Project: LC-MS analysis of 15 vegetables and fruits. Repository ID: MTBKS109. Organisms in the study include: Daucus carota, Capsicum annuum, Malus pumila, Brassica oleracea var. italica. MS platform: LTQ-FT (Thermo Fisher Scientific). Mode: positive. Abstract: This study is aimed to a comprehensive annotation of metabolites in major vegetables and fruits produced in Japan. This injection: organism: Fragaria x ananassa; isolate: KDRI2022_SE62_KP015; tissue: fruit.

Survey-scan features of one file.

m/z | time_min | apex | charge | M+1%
394.243 | 41.88 | 2.0e4 | - | -
749.415 | 41.88 | 1.2e4 | - | -
333.191 | 41.93 | 3.3e4 | - | -
326.180 | 41.93 | 2.9e4 | - | -
533.296 | 41.93 | 2.9e4 | - | -
730.388 | 41.93 | 2.8e4 | - | -
937.195 | 41.93 | 2.1e4 | - | -
1011.248 | 41.93 | 1.6e4 | - | -
1428.348 | 41.98 | 2.6e4 | - | -
994.756 | 41.98 | 2.1e4 | - | -
959.685 | 41.98 | 2.0e4 | - | -
272.113 | 41.98 | 8.5e3 | - | -
619.093 | 42.02 | 4.5e4 | - | -
858.210 | 42.02 | 2.7e4 | - | -
335.126 | 42.02 | 1.7e4 | - | -
505.133 | 42.05 | 4.9e4 | - | -
850.214 | 42.05 | 2.1e4 | - | -
447.127 | 42.05 | 1.5e4 | - | -
599.195 | 42.09 | 7.3e4 | - | -
951.076 | 42.09 | 2.6e4 | - | -
846.070 | 42.09 | 1.8e4 | - | -
289.164 | 42.09 | 1.7e4 | - | -
303.013 | 42.14 | 3.8e4 | - | -
857.348 | 42.14 | 3.3e4 | - | -
1107.284 | 42.14 | 3.1e4 | - | -
1003.256 | 42.14 | 2.1e4 | - | -
859.214 | 42.14 | 1.7e4 | - | -
1429.310 | 42.14 | 1.4e4 | - | -
521.118 | 42.14 | 8.2e3 | - | -
428.212 | 42.19 | 7.2e4 | - | -
344.134 | 42.19 | 4.8e4 | - | -
449.073 | 42.19 | 2.4e4 | - | -
1154.276 | 42.19 | 2.2e4 | - | -
198.185 | 42.19 | 1.9e4 | - | -
925.101 | 42.19 | 1.5e4 | - | -
466.097 | 42.19 | 1.5e4 | - | -
850.200 | 42.24 | 2.2e4 | - | -
751.772 | 42.24 | 1.8e4 | - | -
199.029 | 42.24 | 1.2e4 | - | -
325.210 | 42.24 | 7.4e3 | - | -
422.201 | 42.30 | 7.9e4 | - | -
748.641 | 42.30 | 3.4e4 | - | -
607.203 | 42.30 | 1.7e4 | - | -
1010.737 | 42.30 | 1.7e4 | - | -
580.139 | 42.30 | 1.1e4 | - | -
237.086 | 42.30 | 8.3e3 | - | -
243.122 | 42.35 | 4.0e4 | - | -
855.249 | 42.35 | 3.0e4 | - | -
952.066 | 42.35 | 1.4e4 | - | -
787.098 | 42.40 | 4.9e4 | 1 | 41
574.227 | 42.40 | 4.7e4 | - | -
435.128 | 42.40 | 3.6e4 | - | -
839.328 | 42.40 | 3.5e4 | 1 | 48
611.160 | 42.44 | 5.1e4 | - | -
907.079 | 42.44 | 2.8e4 | - | -
849.200 | 42.44 | 2.4e4 | - | -
745.532 | 42.44 | 1.3e4 | - | -
537.125 | 42.48 | 1.9e4 | - | -
255.195 | 42.48 | 1.7e4 | - | -
263.127 | 42.48 | 1.5e4 | - | -
1444.340 | 42.48 | 1.3e4 | - | -
452.284 | 42.51 | 2.6e4 | - | -
1138.266 | 42.51 | 2.2e4 | - | -
561.137 | 42.51 | 2.2e4 | - | -
858.194 | 42.51 | 1.9e4 | - | -
372.258 | 42.51 | 1.9e4 | - | -
435.258 | 42.51 | 1.5e4 | - | -
649.155 | 42.55 | 5.6e4 | 1 | 36
1003.245 | 42.55 | 1.9e4 | - | -
327.108 | 42.55 | 1.8e4 | - | -
842.210 | 42.55 | 1.4e4 | - | -
908.089 | 42.55 | 1.4e4 | - | -
490.322 | 42.58 | 1.5e4 | - | -
387.203 | 42.58 | 1.1e4 | - | -
994.742 | 42.64 | 2.2e4 | - | -
289.070 | 42.64 | 1.6e4 | - | -
1291.312 | 42.64 | 1.2e4 | - | -
168.065 | 42.64 | 1.0e4 | - | -
370.243 | 42.69 | 2.3e4 | - | -
971.099 | 42.69 | 2.0e4 | - | -
289.091 | 42.69 | 1.8e4 | - | -
1138.758 | 42.69 | 1.7e4 | - | -
612.226 | 42.69 | 1.6e4 | - | -
1146.253 | 42.69 | 1.5e4 | 2 | 175
294.264 | 42.69 | 1.1e4 | - | -
1138.778 | 42.74 | 1.6e4 | - | -
266.232 | 42.74 | 1.3e4 | - | -
1123.287 | 42.80 | 6.7e4 | - | -
449.071 | 42.80 | 5.5e4 | - | -
549.218 | 42.80 | 3.7e4 | - | -
925.087 | 42.80 | 1.7e4 | - | -
839.152 | 42.80 | 1.4e4 | - | -
845.073 | 42.80 | 1.2e4 | - | -
1443.330 | 42.80 | 1.2e4 | - | -
857.269 | 42.85 | 5.6e4 | - | -
874.295 | 42.85 | 3.1e4 | - | -
593.222 | 42.85 | 2.8e4 | - | -
1002.236 | 42.85 | 2.7e4 | - | -
608.383 | 42.85 | 2.0e4 | - | -
952.077 | 42.85 | 1.5e4 | - | -
223.071 | 42.85 | 8.2e3 | - | -
503.247 | 42.90 | 6.3e4 | 1 | 24
968.105 | 42.90 | 1.7e4 | - | -
714.171 | 42.90 | 1.0e4 | - | -
994.248 | 42.93 | 2.3e4 | 1 | 51
836.226 | 42.93 | 1.7e4 | - | -
1141.306 | 42.93 | 1.6e4 | - | -
971.088 | 42.93 | 1.4e4 | - | -
355.233 | 42.93 | 7.1e3 | - | -
369.117 | 42.99 | 3.2e4 | - | -
371.207 | 42.99 | 1.9e4 | - | -
404.156 | 42.99 | 1.9e4 | - | -
359.148 | 42.99 | 1.6e4 | - | -
523.216 | 43.05 | 3.9e4 | - | -
674.484 | 43.05 | 2.5e4 | - | -
341.138 | 43.05 | 2.1e4 | - | -
850.712 | 43.05 | 1.8e4 | - | -
195.087 | 43.05 | 1.1e4 | - | -
1130.765 | 43.05 | 8.6e3 | - | -
712.279 | 43.11 | 7.0e4 | 1 | 35
381.190 | 43.11 | 3.9e4 | - | -
624.192 | 43.11 | 3.5e4 | - | -
858.208 | 43.11 | 1.9e4 | 2 | 121
451.123 | 43.15 | 4.0e4 | - | -
493.134 | 43.15 | 2.7e4 | - | -
434.142 | 43.15 | 8.6e3 | - | -
464.226 | 43.19 | 2.5e4 | - | -
432.260 | 43.19 | 1.8e4 | - | -
1411.344 | 43.19 | 1.6e4 | - | -
834.205 | 43.19 | 1.6e4 | - | -
958.144 | 43.24 | 1.7e4 | - | -
915.417 | 43.28 | 8.1e4 | 2 | 102
219.101 | 43.28 | 2.9e4 | - | -
402.191 | 43.28 | 2.8e4 | - | -
850.209 | 43.28 | 2.8e4 | - | -
951.069 | 43.28 | 2.8e4 | - | -
237.112 | 43.28 | 2.2e4 | - | -
959.675 | 43.28 | 2.1e4 | - | -
968.089 | 43.28 | 2.0e4 | - | -
1147.254 | 43.28 | 1.2e4 | - | -
291.085 | 43.28 | 8.0e3 | - | -
649.154 | 43.33 | 8.4e4 | 1 | 37
487.215 | 43.33 | 6.7e4 | 1 | 40
841.349 | 43.33 | 4.9e4 | - | -
503.188 | 43.33 | 3.0e4 | - | -
952.104 | 43.33 | 2.4e4 | - | -
994.233 | 43.33 | 1.9e4 | - | -
953.093 | 43.40 | 2.4e4 | - | -
273.075 | 43.40 | 1.7e4 | - | -
526.285 | 43.40 | 1.6e4 | - | -
866.214 | 43.40 | 1.2e4 | - | -
865.206 | 43.40 | 1.0e4 | - | -
538.156 | 43.46 | 3.0e4 | - | -
416.284 | 43.46 | 1.9e4 | - | -
371.206 | 43.46 | 1.4e4 | - | -
1138.778 | 43.46 | 1.4e4 | - | -
503.249 | 43.53 | 5.3e4 | 1 | 26
547.159 | 43.53 | 4.0e4 | 1 | 24
889.069 | 43.53 | 1.0e4 | - | -
952.090 | 43.59 | 2.1e4 | - | -
921.223 | 43.59 | 1.8e4 | - | -
909.096 | 43.59 | 1.7e4 | - | -
387.164 | 43.64 | 6.1e4 | - | -
566.241 | 43.64 | 2.4e4 | - | -
399.259 | 43.64 | 1.1e4 | - | -
553.117 | 43.70 | 4.4e4 | - | -
962.246 | 43.70 | 2.6e4 | - | -
994.754 | 43.70 | 1.4e4 | - | -
270.097 | 43.77 | 7.2e4 | 1 | 17
570.145 | 43.77 | 4.0e4 | - | -
271.060 | 43.77 | 2.9e4 | - | -
971.097 | 43.77 | 1.7e4 | - | -
223.071 | 43.77 | 7.8e3 | - | -
839.335 | 43.83 | 5.7e4 | - | -
589.196 | 43.83 | 5.5e4 | - | -
481.110 | 43.83 | 3.6e4 | - | -
295.102 | 43.83 | 1.6e4 | - | -
1428.340 | 43.83 | 1.2e4 | - | -
236.092 | 43.83 | 1.0e4 | - | -
465.132 | 43.91 | 4.7e4 | - | -
488.214 | 43.91 | 4.6e4 | - | -
671.182 | 43.91 | 4.5e4 | - | -
464.160 | 43.91 | 1.8e4 | - | -
850.196 | 43.91 | 1.6e4 | - | -
845.079 | 43.91 | 1.3e4 | - | -
372.053 | 43.98 | 2.3e4 | - | -
207.159 | 44.05 | 1.3e4 | - | -
271.080 | 44.05 | 7.7e3 | - | -
836.222 | 44.11 | 1.7e4 | - | -
503.248 | 44.18 | 2.5e4 | - | -
562.070 | 44.18 | 1.2e4 | - | -
852.222 | 44.26 | 3.9e4 | - | -
505.262 | 44.26 | 3.6e4 | - | -
615.054 | 44.34 | 2.3e4 | - | -
937.204 | 44.34 | 2.0e4 | 1 | 50
449.104 | 44.34 | 2.0e4 | - | -
563.833 | 44.34 | 1.1e4 | - | -
665.149 | 44.41 | 5.3e4 | - | -
843.095 | 44.41 | 3.9e4 | - | -
614.324 | 44.41 | 3.4e4 | - | -
